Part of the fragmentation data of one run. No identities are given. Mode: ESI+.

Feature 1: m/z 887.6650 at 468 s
[115.110:41]
[116.112:12]
[117.091:12]
[118.095:13]
[173.071:12]
[173.121:12]
[173.155:100]
[175.133:19]
[175.160:12]
[189.146:13]
[191.168:20]
[231.193:35]
[232.196:13]
[249.201:19]
[249.228:13]
[251.181:12]
[289.240:43]
[291.215:23]
[307.210:12]
[307.247:11]
[349.276:12]
[366.294:11]
[449.337:13]
[451.785:11]
[465.345:17]
[542.387:13]
[543.227:11]
[547.378:15]

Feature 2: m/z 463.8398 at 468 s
[100.075:64]
[115.111:98]
[115.134:57]
[116.100:77]
[117.090:60]
[173.153:100]
[174.158:60]
[175.125:77]
[185.162:89]
[191.025:81]
[193.087:68]
[197.050:83]
[233.177:87]
[233.200:74]
[273.165:60]
[317.246:60]
[331.215:74]
[337.117:72]
[369.311:64]
[375.803:57]
[383.317:51]
[389.249:53]
[427.291:57]
[434.791:74]
[445.298:55]
[455.326:57]
[462.317:64]
[463.839:55]

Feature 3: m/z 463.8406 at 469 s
[97.119:72]
[115.121:92]
[141.120:62]
[173.156:100]
[174.152:46]
[231.094:64]
[231.190:46]
[234.180:49]
[274.176:59]
[321.152:54]
[333.252:44]
[359.971:41]
[383.309:79]
[389.256:67]
[412.782:44]
[413.892:46]
[429.303:51]
[443.392:46]
[447.730:44]
[449.366:67]
[450.706:41]
[457.751:44]
[461.329:36]

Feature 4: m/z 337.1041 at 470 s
[197.086:3]
[222.086:17]
[229.097:11]
[230.111:10]
[273.207:20]
[295.864:12]
[312.872:7]
[318.882:5]
[334.849:11]
[335.170:7]
[335.217:11]
[335.326:6]
[337.106:100]

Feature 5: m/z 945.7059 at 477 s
[101.095:14]
[115.111:43]
[116.114:14]
[117.091:24]
[146.028:13]
[173.154:100]
[175.133:18]
[177.147:12]
[189.144:12]
[191.166:19]
[231.097:12]
[231.195:47]
[232.204:21]
[233.174:28]
[234.178:13]
[249.207:46]
[289.234:33]
[307.249:17]
[341.235:12]
[347.295:12]
[348.284:15]
[465.344:13]
[613.450:15]
[697.534:13]
[701.448:12]
[738.367:13]
[943.993:21]
[945.713:15]

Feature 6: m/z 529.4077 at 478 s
[157.084:12]
[181.108:7]
[229.094:16]
[239.146:10]
[250.099:11]
[261.105:13]
[271.124:8]
[301.979:10]
[440.736:10]
[483.737:12]
[488.418:8]
[491.786:13]
[495.348:14]
[495.840:8]
[501.331:20]
[512.320:8]
[527.353:9]
[529.410:100]

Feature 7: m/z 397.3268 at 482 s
[123.123:14]
[147.114:15]
[158.151:22]
[334.092:12]
[355.177:15]
[366.045:23]
[372.213:7]
[395.282:18]
[397.331:100]

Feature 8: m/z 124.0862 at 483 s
[124.032:23]
[124.088:100]
[124.117:17]

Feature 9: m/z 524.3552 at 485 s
[81.031:6]
[90.978:8]
[101.094:7]
[107.049:7]
[115.110:6]
[117.082:6]
[139.067:7]
[159.139:7]
[173.152:16]
[174.165:10]
[184.882:6]
[189.108:6]
[209.078:6]
[215.119:6]
[270.291:7]
[272.697:6]
[290.242:6]
[309.254:5]
[327.204:7]
[429.277:5]
[495.822:6]
[502.683:7]
[504.363:7]
[513.379:8]
[513.876:6]
[522.475:7]
[522.600:25]
[524.359:100]

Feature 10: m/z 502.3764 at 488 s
[99.081:22]
[115.063:22]
[115.111:100]
[116.097:24]
[116.120:26]
[117.092:93]
[135.108:30]
[157.119:32]
[162.905:23]
[173.154:84]
[174.160:18]
[175.134:82]
[176.136:25]
[177.150:27]
[187.033:27]
[192.896:21]
[231.194:29]
[233.172:34]
[233.206:24]
[284.816:23]
[285.815:21]
[337.112:23]
[349.264:20]
[407.306:27]
[446.714:15]
[456.775:25]
[465.349:15]
[499.376:19]

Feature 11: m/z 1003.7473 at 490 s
[101.097:9]
[115.074:11]
[115.111:45]
[116.121:12]
[117.091:7]
[159.139:11]
[173.153:100]
[174.158:29]
[175.131:9]
[175.173:8]
[191.165:18]
[192.179:11]
[217.181:13]
[231.195:54]
[233.171:10]
[249.205:22]
[252.192:7]
[289.235:29]
[307.246:15]
[347.278:11]
[348.289:8]
[365.284:17]
[366.312:7]
[423.318:8]
[465.345:8]
[525.366:7]
[579.433:9]
[1003.751:20]

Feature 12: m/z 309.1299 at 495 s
[153.108:10]
[162.913:18]
[175.131:6]
[264.826:15]
[289.270:3]
[289.883:6]
[309.131:100]

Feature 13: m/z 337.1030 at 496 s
[241.050:14]
[301.457:4]
[337.106:100]

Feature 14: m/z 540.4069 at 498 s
[81.031:16]
[99.078:13]
[101.096:24]
[115.077:20]
[115.111:100]
[117.091:71]
[173.117:12]
[173.153:93]
[174.158:22]
[175.132:59]
[176.137:11]
[185.132:17]
[214.156:16]
[231.196:45]
[233.173:28]
[249.211:21]
[250.200:10]
[251.181:17]
[272.195:18]
[289.239:15]
[291.213:11]
[307.249:14]
[311.215:12]
[347.278:19]
[349.260:14]
[429.280:18]
[445.311:11]
[487.327:13]

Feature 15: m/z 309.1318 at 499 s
[162.912:18]
[174.133:13]
[219.863:16]
[247.104:14]
[258.867:14]
[265.140:10]
[274.189:22]
[305.373:9]
[309.130:100]

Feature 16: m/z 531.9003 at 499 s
[99.085:12]
[101.097:11]
[115.076:30]
[115.111:68]
[115.142:14]
[116.112:13]
[117.091:92]
[118.094:28]
[157.124:16]
[159.142:12]
[173.151:35]
[174.157:16]
[175.132:100]
[175.160:15]
[193.142:13]
[204.158:12]
[231.200:24]
[233.126:21]
[233.174:54]
[234.183:27]
[235.174:16]
[291.219:10]
[349.235:15]
[349.260:24]
[367.271:23]
[369.291:10]
[465.331:15]
[469.737:15]

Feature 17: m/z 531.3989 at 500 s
[77.064:13]
[81.069:8]
[101.098:9]
[115.042:8]
[115.074:9]
[115.110:45]
[117.013:9]
[117.091:100]
[127.146:10]
[135.099:9]
[166.123:11]
[173.115:10]
[173.152:36]
[175.131:46]
[175.199:12]
[176.137:8]
[185.886:8]
[189.150:8]
[190.901:10]
[226.946:10]
[231.193:8]
[233.174:37]
[245.155:8]
[289.225:9]
[291.213:12]
[367.262:11]
[377.209:9]
[465.347:8]

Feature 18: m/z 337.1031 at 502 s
[114.091:14]
[121.105:17]
[128.100:16]
[153.163:14]
[211.128:12]
[321.311:24]
[333.186:11]
[337.105:100]

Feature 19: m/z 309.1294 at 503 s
[90.969:8]
[207.980:10]
[208.000:10]
[236.882:11]
[245.183:6]
[306.314:7]
[309.131:100]

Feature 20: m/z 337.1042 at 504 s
[94.039:11]
[156.142:13]
[196.952:13]
[213.091:10]
[253.145:12]
[253.776:9]
[267.285:5]
[308.877:10]
[337.103:100]

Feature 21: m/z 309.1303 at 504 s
[80.952:25]
[217.131:9]
[250.125:14]
[278.788:15]
[281.886:13]
[309.131:100]

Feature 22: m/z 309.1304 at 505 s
[147.118:23]
[256.868:19]
[263.111:17]
[291.247:16]
[309.131:100]

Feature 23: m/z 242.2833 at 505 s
[200.112:16]
[242.283:100]

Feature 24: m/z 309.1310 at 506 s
[142.082:5]
[162.915:6]
[191.080:15]
[225.862:8]
[253.211:12]
[307.160:8]
[309.131:100]

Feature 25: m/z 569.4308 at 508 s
[81.030:37]
[101.096:19]
[115.111:70]
[116.115:7]
[117.090:70]
[118.093:8]
[173.153:100]
[174.155:14]
[175.132:32]
[185.131:16]
[214.155:8]
[231.197:24]
[232.199:8]
[233.175:22]
[243.175:16]
[249.204:7]
[251.183:14]
[272.198:8]
[289.236:10]
[291.219:19]
[311.220:10]
[349.260:8]
[407.299:15]
[427.305:8]
[429.281:13]
[485.342:13]
[487.322:9]
[503.357:7]

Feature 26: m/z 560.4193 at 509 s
[115.110:63]
[117.089:100]
[117.114:15]
[173.115:19]
[173.153:73]
[174.144:23]
[175.133:75]
[177.150:11]
[193.136:27]
[229.018:14]
[231.155:17]
[231.197:22]
[232.194:25]
[233.173:36]
[234.178:40]
[251.192:11]
[275.218:13]
[280.914:15]
[291.220:12]
[292.217:23]
[310.906:15]
[344.771:16]
[349.259:21]
[367.277:17]
[400.768:13]
[407.315:13]
[425.321:11]
[488.735:21]

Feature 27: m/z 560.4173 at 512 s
[87.046:21]
[115.074:14]
[115.113:61]
[117.089:71]
[146.115:11]
[157.096:14]
[165.052:14]
[173.129:17]
[173.151:44]
[173.181:11]
[175.133:100]
[176.143:11]
[209.122:12]
[215.169:12]
[231.163:12]
[231.196:11]
[233.175:35]
[271.183:19]
[291.826:11]
[294.325:12]
[309.227:13]
[349.269:11]
[367.281:12]
[407.288:11]
[407.311:11]
[491.376:11]
[557.442:18]
[558.433:14]

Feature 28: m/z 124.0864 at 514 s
[108.843:10]
[124.087:100]

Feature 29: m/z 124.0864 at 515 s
[106.051:6]
[124.086:100]

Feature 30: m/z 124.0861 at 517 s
[95.090:23]
[124.086:100]

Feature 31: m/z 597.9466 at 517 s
[81.031:25]
[87.040:9]
[99.042:10]
[115.076:10]
[115.112:64]
[117.090:62]
[118.090:10]
[173.154:100]
[174.165:12]
[175.131:28]
[185.138:14]
[191.167:16]
[214.155:31]
[231.196:35]
[232.202:17]
[233.177:47]
[249.203:22]
[261.205:12]
[272.697:11]
[289.231:14]
[293.242:10]
[311.222:16]
[429.275:11]
[445.309:12]
[466.339:13]
[482.383:12]
[485.340:10]
[487.323:11]

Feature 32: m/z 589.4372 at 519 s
[97.105:15]
[99.077:14]
[101.097:20]
[115.072:16]
[115.112:73]
[117.092:100]
[157.119:17]
[173.153:52]
[175.036:15]
[175.134:34]
[176.132:14]
[231.193:25]
[233.177:34]
[273.210:21]
[291.211:11]
[309.237:13]
[320.185:14]
[347.784:14]
[349.242:15]
[367.267:11]
[419.026:16]
[469.331:14]
[519.271:12]
[523.383:19]
[573.509:13]
[582.438:12]
[587.326:11]
[587.542:25]

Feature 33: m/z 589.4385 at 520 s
[97.099:11]
[101.094:21]
[115.079:17]
[115.111:100]
[116.132:12]
[117.051:11]
[117.090:100]
[118.096:21]
[135.099:13]
[166.131:10]
[173.152:83]
[175.133:77]
[175.191:16]
[176.142:15]
[184.896:12]
[191.163:12]
[231.197:15]
[232.197:14]
[233.176:36]
[235.191:10]
[247.189:10]
[251.184:11]
[284.812:10]
[289.245:23]
[291.217:25]
[309.230:12]
[347.272:10]
[587.561:14]

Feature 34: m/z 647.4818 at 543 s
[87.042:13]
[101.097:11]
[115.078:15]
[115.111:82]
[116.118:15]
[117.090:100]
[117.144:8]
[118.096:10]
[173.153:74]
[174.152:12]
[175.104:8]
[175.133:62]
[176.139:9]
[177.122:8]
[177.151:7]
[231.192:14]
[232.196:15]
[233.174:60]
[251.183:8]
[272.194:8]
[291.218:21]
[307.209:7]
[331.253:10]
[349.253:8]
[365.299:7]
[367.272:12]
[407.301:12]
[550.659:8]

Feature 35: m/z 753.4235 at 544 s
[138.905:7]
[173.149:9]
[357.922:9]
[417.248:6]
[427.295:8]
[431.289:8]
[433.790:6]
[558.990:7]
[579.678:8]
[584.396:6]
[602.916:7]
[621.636:7]
[668.953:7]
[669.466:90]
[669.711:7]
[669.967:100]
[670.030:7]
[670.076:10]
[670.466:20]
[670.649:9]
[670.991:8]
[671.061:10]
[671.975:7]
[733.489:6]
[737.756:6]
[748.036:10]
[749.513:7]
[750.531:10]

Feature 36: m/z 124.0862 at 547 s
[83.426:4]
[124.087:100]

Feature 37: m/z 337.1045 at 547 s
[189.010:17]
[335.192:20]
[335.228:12]
[337.100:100]

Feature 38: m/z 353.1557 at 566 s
[94.033:4]
[135.106:16]
[175.139:11]
[226.949:17]
[267.123:12]
[293.113:14]
[298.140:15]
[315.185:18]
[351.192:24]
[351.225:16]
[353.153:100]

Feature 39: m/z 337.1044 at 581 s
[167.935:8]
[268.831:7]
[320.111:3]
[335.191:6]
[337.106:100]

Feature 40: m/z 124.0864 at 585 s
[98.071:10]
[124.086:100]

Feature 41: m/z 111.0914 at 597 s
[109.018:20]
[111.089:100]

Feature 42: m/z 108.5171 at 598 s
[88.005:51]
[88.024:49]
[89.953:38]
[90.947:44]
[98.013:41]
[100.012:100]
[100.953:32]
[107.012:42]

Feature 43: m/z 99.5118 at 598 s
[79.000:52]
[79.019:100]
[87.943:41]
[88.001:54]
[88.026:45]
[94.112:38]
[96.873:37]
[97.011:26]
[97.952:22]
[98.011:38]

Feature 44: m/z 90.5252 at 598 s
[79.016:100]
[79.520:33]
[88.023:75]

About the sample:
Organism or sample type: Homo sapiens
Acquired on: maXis
Sample: method: reverse phase C18, positive ESI, Maxis Impact II; time: Week 5; material: skin swab, armpit; clinical group: healthy
Dataset: Lululemon clothes study
Repository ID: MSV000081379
